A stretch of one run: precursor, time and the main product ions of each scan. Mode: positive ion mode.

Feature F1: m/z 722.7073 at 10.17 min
100.112 = 5
364.359 = 13
381.389 = 65
645.625 = 100
663.640 = 82
687.600 = 7
704.520 = 8
704.593 = 18
704.635 = 10
705.610 = 14

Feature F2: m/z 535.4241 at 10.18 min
94.067 = 16
248.202 = 64
281.051 = 13
290.253 = 50
332.296 = 100
332.319 = 16
341.020 = 10
381.284 = 10
453.215 = 8
518.227 = 6

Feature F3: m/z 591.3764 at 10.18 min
116.968 = 16
134.979 = 5
195.037 = 100
280.258 = 3
313.277 = 6
374.187 = 6
395.356 = 3
573.495 = 4
573.520 = 10
574.288 = 10

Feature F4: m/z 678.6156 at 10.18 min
121.068 = 23
133.090 = 5
147.083 = 5
161.095 = 4
229.158 = 4
263.277 = 4
275.275 = 6
397.350 = 100
660.573 = 4
661.456 = 15

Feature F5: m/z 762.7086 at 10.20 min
121.065 = 20
123.117 = 4
165.170 = 4
257.191 = 5
385.322 = 4
386.319 = 4
397.348 = 100
667.599 = 17
703.620 = 7
744.536 = 6

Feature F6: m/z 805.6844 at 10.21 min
83.087 = 9
121.065 = 17
139.150 = 5
207.213 = 4
269.191 = 5
275.277 = 6
325.254 = 4
397.346 = 100
409.347 = 79
805.687 = 14

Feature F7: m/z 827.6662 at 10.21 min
149.130 = 4
419.325 = 100
431.302 = 13
431.331 = 82
659.636 = 6
756.727 = 7
805.616 = 7
809.575 = 9
809.613 = 5
827.664 = 79

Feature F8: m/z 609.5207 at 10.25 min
165.092 = 100
181.123 = 20
334.238 = 17
355.072 = 31
427.365 = 19
429.369 = 22
574.459 = 16
591.479 = 14
592.449 = 13
592.469 = 19

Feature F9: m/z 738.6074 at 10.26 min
86.096 = 10
245.186 = 32
265.083 = 12
477.394 = 14
477.413 = 15
590.483 = 14
608.483 = 18
721.440 = 13
721.576 = 100
738.600 = 58

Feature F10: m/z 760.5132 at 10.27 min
80.050 = 4
119.084 = 5
367.307 = 4
384.327 = 32
401.357 = 34
665.597 = 100
681.472 = 10
683.602 = 19
701.612 = 63
760.523 = 13

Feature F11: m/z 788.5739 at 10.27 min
384.321 = 98
395.378 = 37
401.359 = 29
429.381 = 13
665.606 = 100
701.616 = 33
703.577 = 16
735.535 = 22
771.556 = 11
788.575 = 89

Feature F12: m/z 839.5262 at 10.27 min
145.101 = 2
175.151 = 2
579.542 = 3
579.553 = 2
659.577 = 6
665.599 = 2
788.613 = 2
804.671 = 4
821.579 = 7
839.527 = 100

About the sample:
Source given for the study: unidentified soil organisms
Acquired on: TripleTOF 5600
Method: positive mode, TripleTOF 5600
Material: soil
Dataset: Nitrogen deposition soil samples
